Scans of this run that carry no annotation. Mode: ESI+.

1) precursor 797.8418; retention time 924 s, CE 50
|Mass|norm. int.|
|-----|-----|
|654.3626|843|
|729.4139|628|
|749.4445|687|
|767.4507|1000|

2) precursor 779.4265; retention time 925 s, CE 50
|Mass|norm. int.|
|-----|-----|
|698.1981|1000|

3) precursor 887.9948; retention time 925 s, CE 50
|Mass|norm. int.|
|-----|-----|
|110.0714|1000|
|120.0806|366|
|169.0532|252|
|394.2784|296|
|513.4644|265|

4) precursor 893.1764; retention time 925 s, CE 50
|Mass|norm. int.|
|-----|-----|
|654.3613|982|
|767.4391|1000|
|874.1425|801|

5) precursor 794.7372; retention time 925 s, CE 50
|Mass|norm. int.|
|-----|-----|
|110.0714|1000|
|146.1755|848|
|223.7674|816|
|357.0378|825|
|451.7173|815|

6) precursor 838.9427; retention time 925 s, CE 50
|Mass|norm. int.|
|-----|-----|
|110.0714|1000|
|120.0802|316|
|129.1025|460|
|199.0645|279|

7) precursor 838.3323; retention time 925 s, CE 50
|Mass|norm. int.|
|-----|-----|
|110.0714|1000|
|127.1518|339|
|198.9952|359|
|209.1448|367|
|459.2284|346|

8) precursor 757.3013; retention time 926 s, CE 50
|Mass|norm. int.|
|-----|-----|
|467.1902|462|
|553.3085|664|
|654.3622|1000|
|655.3622|541|

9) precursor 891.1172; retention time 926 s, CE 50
|Mass|norm. int.|
|-----|-----|
|412.2192|284|
|467.1853|291|
|553.3107|477|
|637.3339|304|
|654.3586|802|
|655.3633|479|
|749.4490|344|
|767.4402|1000|
|768.4435|457|
|866.5085|281|

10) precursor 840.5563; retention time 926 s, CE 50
|Mass|norm. int.|
|-----|-----|
|453.2126|415|
|654.3597|797|
|693.3918|454|
|752.3756|476|
|767.4482|1000|
|772.4199|449|
|773.4074|469|
|837.8898|484|

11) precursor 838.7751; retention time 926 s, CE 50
|Mass|norm. int.|
|-----|-----|
|103.0663|368|
|110.0710|1000|
|120.0798|412|
|129.1029|417|
|590.8080|352|
|697.6134|422|

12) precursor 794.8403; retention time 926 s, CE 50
|Mass|norm. int.|
|-----|-----|
|427.1469|1000|
|494.6175|982|

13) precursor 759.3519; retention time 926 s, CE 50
|Mass|norm. int.|
|-----|-----|
|839.4414|1000|
|968.0322|733|
|1054.6041|840|
|3556.7524|833|

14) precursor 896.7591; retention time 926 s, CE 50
|Mass|norm. int.|
|-----|-----|
|515.7178|645|
|680.3702|669|
|767.4492|1000|

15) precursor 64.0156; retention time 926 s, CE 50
|Mass|norm. int.|
|-----|-----|
|62.4481|1000|

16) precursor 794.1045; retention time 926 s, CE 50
|Mass|norm. int.|
|-----|-----|
|87.7692|953|
|157.4987|820|
|158.5142|866|
|319.7852|991|
|706.9316|1000|

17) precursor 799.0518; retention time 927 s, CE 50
|Mass|norm. int.|
|-----|-----|
|654.3563|1000|

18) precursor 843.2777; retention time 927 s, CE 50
|Mass|norm. int.|
|-----|-----|
|642.3753|745|
|654.3585|1000|

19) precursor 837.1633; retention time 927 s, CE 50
|Mass|norm. int.|
|-----|-----|
|110.0713|1000|
|118.9965|273|
|129.1032|356|
|142.9980|236|

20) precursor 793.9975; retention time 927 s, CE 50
|Mass|norm. int.|
|-----|-----|
|85.3080|619|
|85.4284|659|
|110.0714|1000|
|114.3331|660|
|177.1050|644|
|228.4182|815|

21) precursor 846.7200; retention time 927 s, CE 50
|Mass|norm. int.|
|-----|-----|
|424.7954|953|
|654.3641|1000|

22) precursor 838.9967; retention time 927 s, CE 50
|Mass|norm. int.|
|-----|-----|
|110.0713|1000|
|120.0813|684|
|129.1022|511|
|130.8165|241|

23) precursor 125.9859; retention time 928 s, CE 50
|Mass|norm. int.|
|-----|-----|
|84.9599|1000|
|86.9735|548|
|108.0439|666|

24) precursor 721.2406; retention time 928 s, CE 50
|Mass|norm. int.|
|-----|-----|
|844.5667|944|
|888.2840|1000|
|1094.5496|815|
|1255.1234|805|
|2916.7375|933|

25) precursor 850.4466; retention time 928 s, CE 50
|Mass|norm. int.|
|-----|-----|
|528.4764|1000|

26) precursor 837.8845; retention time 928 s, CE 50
|Mass|norm. int.|
|-----|-----|
|110.0717|1000|
|129.1011|463|
|133.3314|431|

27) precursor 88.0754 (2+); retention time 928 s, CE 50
|Mass|norm. int.|
|-----|-----|
|41.0880|95|
|41.8471|93|
|43.0179|166|
|57.8719|98|
|70.0650|456|
|88.0756|1000|
|151.8086|98|

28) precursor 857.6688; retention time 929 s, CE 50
|Mass|norm. int.|
|-----|-----|
|647.1733|1000|

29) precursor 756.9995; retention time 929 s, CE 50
|Mass|norm. int.|
|-----|-----|
|467.1912|483|
|553.3114|481|
|654.3560|1000|
|754.9598|584|

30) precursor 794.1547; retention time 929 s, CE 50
|Mass|norm. int.|
|-----|-----|
|401.1425|873|
|781.1567|1000|

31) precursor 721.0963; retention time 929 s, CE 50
|Mass|norm. int.|
|-----|-----|
|425.9329|1000|

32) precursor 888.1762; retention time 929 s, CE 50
|Mass|norm. int.|
|-----|-----|
|110.0710|1000|
|129.1021|387|
|283.8842|271|
|544.2753|356|

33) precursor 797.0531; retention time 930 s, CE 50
|Mass|norm. int.|
|-----|-----|
|467.1863|386|
|553.3090|349|
|654.3506|745|
|656.3690|299|
|749.4513|263|
|767.4416|1000|
|768.4496|264|
|772.4266|399|
|790.4187|293|
|795.4183|323|

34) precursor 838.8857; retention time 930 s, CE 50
|Mass|norm. int.|
|-----|-----|
|110.0714|1000|
|120.0809|675|
|165.6702|305|
|180.0880|325|
|228.4279|760|

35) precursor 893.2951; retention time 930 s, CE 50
|Mass|norm. int.|
|-----|-----|
|767.4460|1000|
|768.4256|763|
|791.4071|937|

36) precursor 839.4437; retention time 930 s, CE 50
|Mass|norm. int.|
|-----|-----|
|110.0714|1000|
|120.0809|693|
|129.1028|603|
|447.3408|351|
|692.0573|337|

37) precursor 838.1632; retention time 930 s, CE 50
|Mass|norm. int.|
|-----|-----|
|94.0040|706|
|110.0711|1000|
|248.0878|620|
|249.2209|648|

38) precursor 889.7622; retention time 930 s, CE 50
|Mass|norm. int.|
|-----|-----|
|441.2704|1000|

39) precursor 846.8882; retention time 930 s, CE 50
|Mass|norm. int.|
|-----|-----|
|694.3364|1000|

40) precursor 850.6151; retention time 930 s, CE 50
|Mass|norm. int.|
|-----|-----|
|514.7651|1000|

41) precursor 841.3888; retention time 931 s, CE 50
|Mass|norm. int.|
|-----|-----|
|467.1885|272|
|538.2260|302|
|553.3099|425|
|654.3588|922|
|655.3605|274|
|749.4431|255|
|767.4409|1000|
|768.4447|306|
|772.9262|253|
|820.4829|315|

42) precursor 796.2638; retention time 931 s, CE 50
|Mass|norm. int.|
|-----|-----|
|464.8527|744|
|502.2710|786|
|515.9015|891|
|548.7396|862|
|555.8928|766|
|561.2207|887|
|596.5574|798|
|687.6412|842|
|782.4332|808|
|794.1006|1000|

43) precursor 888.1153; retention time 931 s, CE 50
|Mass|norm. int.|
|-----|-----|
|573.0179|1000|

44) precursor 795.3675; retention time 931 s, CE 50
|Mass|norm. int.|
|-----|-----|
|86.0963|1000|
|110.0712|911|
|196.1155|637|
|526.9100|804|
|541.9164|886|

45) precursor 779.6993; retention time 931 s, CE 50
|Mass|norm. int.|
|-----|-----|
|417.0647|1000|
|560.2123|887|
|634.2076|834|

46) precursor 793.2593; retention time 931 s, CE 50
|Mass|norm. int.|
|-----|-----|
|98.9940|995|
|561.3889|1000|

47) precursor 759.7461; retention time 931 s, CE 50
|Mass|norm. int.|
|-----|-----|
|740.0343|1000|

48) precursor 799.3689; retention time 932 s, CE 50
|Mass|norm. int.|
|-----|-----|
|654.3546|1000|
|767.4447|850|

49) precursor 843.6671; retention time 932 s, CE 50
|Mass|norm. int.|
|-----|-----|
|767.4543|1000|
|768.4376|946|

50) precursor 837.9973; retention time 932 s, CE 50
|Mass|norm. int.|
|-----|-----|
|110.0712|1000|
|129.1024|328|
|193.0175|307|
|444.7678|319|
|469.8391|299|

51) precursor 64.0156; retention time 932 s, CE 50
|Mass|norm. int.|
|-----|-----|
|55.1419|961|
|60.4105|1000|

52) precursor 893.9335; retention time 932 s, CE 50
|Mass|norm. int.|
|-----|-----|
|466.2748|834|
|477.2477|825|
|560.2933|736|
|749.4442|691|
|829.9219|1000|

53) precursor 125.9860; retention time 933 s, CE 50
|Mass|norm. int.|
|-----|-----|
|52.1679|459|
|69.8885|434|
|84.9598|921|
|90.2623|459|
|108.0443|1000|
|108.4354|425|

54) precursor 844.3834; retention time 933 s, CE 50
|Mass|norm. int.|
|-----|-----|
|654.3562|1000|

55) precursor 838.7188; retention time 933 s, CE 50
|Mass|norm. int.|
|-----|-----|
|92.1072|274|
|110.0712|1000|
|120.0808|252|
|396.7865|279|
|498.3377|260|

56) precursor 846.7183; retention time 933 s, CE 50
|Mass|norm. int.|
|-----|-----|
|654.3594|1000|

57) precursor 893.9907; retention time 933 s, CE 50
|Mass|norm. int.|
|-----|-----|
|894.4193|1000|
|1054.5907|823|
|1057.4288|884|
|1346.1195|927|
|1652.8627|870|

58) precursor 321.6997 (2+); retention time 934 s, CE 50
|Mass|norm. int.|
|-----|-----|
|70.0287|264|
|70.0652|1000|
|84.0805|929|
|127.0501|927|
|129.1020|972|
|130.0868|254|
|147.1132|239|
|155.0448|276|
|246.1817|259|
|471.3312|236|

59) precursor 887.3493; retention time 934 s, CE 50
|Mass|norm. int.|
|-----|-----|
|442.6039|1000|

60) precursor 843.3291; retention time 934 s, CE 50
|Mass|norm. int.|
|-----|-----|
|603.1176|576|
|654.3600|837|
|767.4398|1000|
|840.9495|618|

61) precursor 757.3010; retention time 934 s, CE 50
|Mass|norm. int.|
|-----|-----|
|401.2313|341|
|553.3123|651|
|637.3281|361|
|654.3575|1000|

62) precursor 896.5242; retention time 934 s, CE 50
|Mass|norm. int.|
|-----|-----|
|654.3552|852|
|747.6296|1000|

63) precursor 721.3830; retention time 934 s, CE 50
|Mass|norm. int.|
|-----|-----|
|414.2234|829|
|440.7155|1000|
|442.2989|957|

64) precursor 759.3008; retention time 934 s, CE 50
|Mass|norm. int.|
|-----|-----|
|654.3591|1000|

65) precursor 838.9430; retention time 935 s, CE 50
|Mass|norm. int.|
|-----|-----|
|110.0714|1000|
|120.0811|408|
|127.0530|267|
|129.1025|420|
|166.0932|256|
|315.3897|251|
|337.2366|252|

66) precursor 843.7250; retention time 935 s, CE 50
|Mass|norm. int.|
|-----|-----|
|654.3674|1000|
|721.0908|524|
|749.4261|648|
|767.4405|825|
|768.4611|641|

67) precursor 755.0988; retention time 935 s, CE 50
|Mass|norm. int.|
|-----|-----|
|83.0819|992|
|165.9136|794|
|274.3343|1000|
|423.1290|855|

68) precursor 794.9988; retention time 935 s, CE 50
|Mass|norm. int.|
|-----|-----|
|91.7684|595|
|119.0891|718|
|228.4295|1000|
|253.5016|563|
|356.3822|594|
|603.5046|646|

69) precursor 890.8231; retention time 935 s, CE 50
|Mass|norm. int.|
|-----|-----|
|553.3076|487|
|621.3448|261|
|637.3289|271|
|654.3571|940|
|655.3609|328|
|749.4379|345|
|767.4412|1000|
|768.4422|357|
|772.4264|272|
|866.5035|449|

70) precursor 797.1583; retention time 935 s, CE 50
|Mass|norm. int.|
|-----|-----|
|400.1609|332|
|467.1893|364|
|536.2858|251|
|553.3112|543|
|654.3587|1000|
|749.4486|280|
|767.4385|828|
|768.4451|397|
|791.4102|295|
|795.0498|321|

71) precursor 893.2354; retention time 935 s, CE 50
|Mass|norm. int.|
|-----|-----|
|400.1641|473|
|443.2506|541|
|502.4002|511|
|654.3560|1000|
|767.4504|701|
|774.7917|526|

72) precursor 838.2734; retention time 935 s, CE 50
|Mass|norm. int.|
|-----|-----|
|91.8712|328|
|110.0712|1000|
|120.0809|402|
|458.9683|305|
|503.4434|390|

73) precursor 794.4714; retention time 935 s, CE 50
|Mass|norm. int.|
|-----|-----|
|84.0805|448|
|86.9465|423|
|110.0714|1000|
|140.1039|438|
|142.8435|510|

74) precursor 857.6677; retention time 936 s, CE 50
|Mass|norm. int.|
|-----|-----|
|891.2156|820|
|902.1979|821|
|995.5137|928|
|2163.4233|1000|

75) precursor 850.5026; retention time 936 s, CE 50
|Mass|norm. int.|
|-----|-----|
|403.9066|692|
|734.1706|781|
|847.1732|1000|

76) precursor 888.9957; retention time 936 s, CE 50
|Mass|norm. int.|
|-----|-----|
|110.0710|1000|
|120.0811|414|
|129.1026|340|
|367.1423|129|

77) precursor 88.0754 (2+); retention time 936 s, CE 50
|Mass|norm. int.|
|-----|-----|
|43.0178|199|
|54.7867|89|
|70.0653|465|
|88.0755|1000|
|126.6978|119|
|159.7739|133|
|162.0723|106|

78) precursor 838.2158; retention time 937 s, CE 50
|Mass|norm. int.|
|-----|-----|
|92.9020|448|
|110.0713|1000|
|113.1858|449|
|140.7473|556|
|229.9401|435|

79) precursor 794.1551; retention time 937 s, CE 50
|Mass|norm. int.|
|-----|-----|
|84.0813|475|
|110.0712|1000|
|246.0124|372|
|423.0658|412|
|478.1877|453|
|643.6460|378|

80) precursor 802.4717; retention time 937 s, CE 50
|Mass|norm. int.|
|-----|-----|
|446.9175|823|
|725.7886|1000|

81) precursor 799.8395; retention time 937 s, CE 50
|Mass|norm. int.|
|-----|-----|
|770.0435|1000|

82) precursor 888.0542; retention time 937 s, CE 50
|Mass|norm. int.|
|-----|-----|
|110.0710|1000|
|120.0808|380|
|129.1024|441|

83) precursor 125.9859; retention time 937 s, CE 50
|Mass|norm. int.|
|-----|-----|
|82.1130|818|
|91.1186|834|
|94.0881|894|
|108.0445|1000|

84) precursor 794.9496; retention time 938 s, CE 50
|Mass|norm. int.|
|-----|-----|
|84.0803|775|
|110.0714|1000|
|194.2183|619|
|484.4821|864|

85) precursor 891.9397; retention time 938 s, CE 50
|Mass|norm. int.|
|-----|-----|
|512.9037|855|
|767.4470|943|
|768.4259|1000|

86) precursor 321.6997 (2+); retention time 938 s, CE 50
|Mass|norm. int.|
|-----|-----|
|70.0288|285|
|70.0650|896|
|84.0805|837|
|85.0396|207|
|127.0501|1000|
|129.1021|902|
|155.0452|200|
|226.1556|230|
|246.1808|177|
|471.3301|351|

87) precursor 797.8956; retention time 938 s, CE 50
|Mass|norm. int.|
|-----|-----|
|654.3558|721|
|767.4437|1000|
|795.2100|564|

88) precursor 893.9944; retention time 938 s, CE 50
|Mass|norm. int.|
|-----|-----|
|467.1849|616|
|654.3627|782|
|767.4379|1000|
|768.4360|644|
|772.4411|636|
|836.4444|691|

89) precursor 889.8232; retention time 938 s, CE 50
|Mass|norm. int.|
|-----|-----|
|654.3523|1000|
|767.4415|699|

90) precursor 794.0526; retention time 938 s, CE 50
|Mass|norm. int.|
|-----|-----|
|110.0710|1000|
|256.0595|730|
|273.3390|722|
|385.1310|689|
|569.9385|707|
|604.0029|725|
|615.9221|694|
|716.4627|796|
|735.1992|816|
|760.4602|815|

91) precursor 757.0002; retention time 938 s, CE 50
|Mass|norm. int.|
|-----|-----|
|466.2790|735|
|536.3008|611|
|553.3144|1000|
|591.3263|611|
|599.6587|629|
|654.3605|923|

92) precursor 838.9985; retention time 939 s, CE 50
|Mass|norm. int.|
|-----|-----|
|110.0707|1000|
|120.0810|532|
|129.1029|457|
|278.1714|276|

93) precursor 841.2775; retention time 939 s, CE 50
|Mass|norm. int.|
|-----|-----|
|467.1908|267|
|538.2263|265|
|553.3094|435|
|637.3277|329|
|654.3584|1000|
|693.3843|266|
|749.4382|262|
|767.4390|810|
|768.4453|379|
|772.9275|266|

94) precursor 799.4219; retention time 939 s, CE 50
|Mass|norm. int.|
|-----|-----|
|410.6125|592|
|483.5804|445|
|654.3578|1000|
|767.4438|697|

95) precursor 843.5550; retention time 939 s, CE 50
|Mass|norm. int.|
|-----|-----|
|467.1975|385|
|654.3602|1000|
|767.4471|792|
|820.3002|463|

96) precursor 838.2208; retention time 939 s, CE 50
|Mass|norm. int.|
|-----|-----|
|95.1858|500|
|97.7859|468|
|110.0710|1000|
|114.2705|504|
|170.6562|477|
|228.4209|573|
|301.0966|490|
|627.6071|515|

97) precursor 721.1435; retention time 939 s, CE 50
|Mass|norm. int.|
|-----|-----|
|583.2117|1000|

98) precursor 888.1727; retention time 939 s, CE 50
|Mass|norm. int.|
|-----|-----|
|110.0712|1000|
|118.9947|344|
|120.0811|575|
|129.1022|615|
|495.0681|300|

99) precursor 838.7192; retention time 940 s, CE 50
|Mass|norm. int.|
|-----|-----|
|110.0713|1000|
|120.0808|334|
|129.1023|420|
|136.0754|294|
|725.3483|314|

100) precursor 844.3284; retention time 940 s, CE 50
|Mass|norm. int.|
|-----|-----|
|749.4348|683|
|767.4518|1000|

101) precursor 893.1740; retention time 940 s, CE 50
|Mass|norm. int.|
|-----|-----|
|452.9511|494|
|458.2495|505|
|767.4522|1000|

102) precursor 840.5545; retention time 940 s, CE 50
|Mass|norm. int.|
|-----|-----|
|553.3100|437|
|576.3152|393|
|587.5175|349|
|620.8525|349|
|654.3572|1000|
|749.4381|451|
|767.4410|669|
|768.4474|386|
|838.8410|439|

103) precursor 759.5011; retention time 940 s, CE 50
|Mass|norm. int.|
|-----|-----|
|759.4472|1000|
|1664.5785|914|
|5412.7148|756|

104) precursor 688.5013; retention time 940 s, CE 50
|Mass|norm. int.|
|-----|-----|
|84.0808|1000|
|86.0965|856|
|96.8872|295|
|110.0715|870|
|129.1019|355|

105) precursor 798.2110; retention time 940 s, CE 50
|Mass|norm. int.|
|-----|-----|
|794.6968|1000|

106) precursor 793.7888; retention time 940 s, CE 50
|Mass|norm. int.|
|-----|-----|
|110.0713|1000|
|239.8022|539|
|379.8192|537|
|645.7910|554|

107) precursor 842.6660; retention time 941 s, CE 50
|Mass|norm. int.|
|-----|-----|
|654.3617|920|
|840.1227|1000|

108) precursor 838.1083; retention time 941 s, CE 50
|Mass|norm. int.|
|-----|-----|
|1989.4514|830|
|2108.5117|1000|

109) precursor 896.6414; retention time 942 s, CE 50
|Mass|norm. int.|
|-----|-----|
|654.3549|1000|
|767.4469|722|

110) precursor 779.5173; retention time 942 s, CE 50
|Mass|norm. int.|
|-----|-----|
|533.5696|1000|

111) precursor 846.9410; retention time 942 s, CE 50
|Mass|norm. int.|
|-----|-----|
|530.1743|652|
|655.3480|889|
|767.4442|725|
|838.8911|1000|

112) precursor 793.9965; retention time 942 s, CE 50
|Mass|norm. int.|
|-----|-----|
|84.0809|1000|
|106.0672|822|
|110.0704|835|
|115.8631|656|

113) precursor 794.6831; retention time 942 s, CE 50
|Mass|norm. int.|
|-----|-----|
|110.0711|1000|
|198.9458|659|
|199.8498|558|
|358.6882|569|
|366.9647|573|
|538.2255|651|
|562.8575|795|

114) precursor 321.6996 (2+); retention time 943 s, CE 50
|Mass|norm. int.|
|-----|-----|
|70.0653|1000|
|84.0809|876|
|127.0505|987|
|129.1022|828|
|134.3475|291|
|224.7914|319|
|226.1546|412|
|333.6031|282|
|471.3251|293|
|588.9320|296|

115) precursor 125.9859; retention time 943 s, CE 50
|Mass|norm. int.|
|-----|-----|
|66.1560|533|
|74.2127|480|
|84.9594|859|
|108.0446|1000|

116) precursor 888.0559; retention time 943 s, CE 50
|Mass|norm. int.|
|-----|-----|
|110.0713|1000|
|121.4773|248|
|129.1025|340|
|204.3857|219|
|206.6526|235|
|214.3860|307|
|228.4265|287|
|239.6041|226|
|717.6917|254|

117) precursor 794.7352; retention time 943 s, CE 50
|Mass|norm. int.|
|-----|-----|
|111.0882|1000|
|114.1273|859|
|225.8635|967|
|286.1897|967|

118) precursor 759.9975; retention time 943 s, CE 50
|Mass|norm. int.|
|-----|-----|
|553.3088|1000|

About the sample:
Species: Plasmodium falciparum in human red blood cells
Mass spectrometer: Thermo Orbitrap Exploris 240
Sample: time: 8 h; health: infected; material: red blood cells; treatment: vehicle (DMSO); strain: PfD7-GFP; chromatography: HILIC; Atlantis Premier BEH Z-HILIC (100 x 2.1mm, 1.7um)
Title: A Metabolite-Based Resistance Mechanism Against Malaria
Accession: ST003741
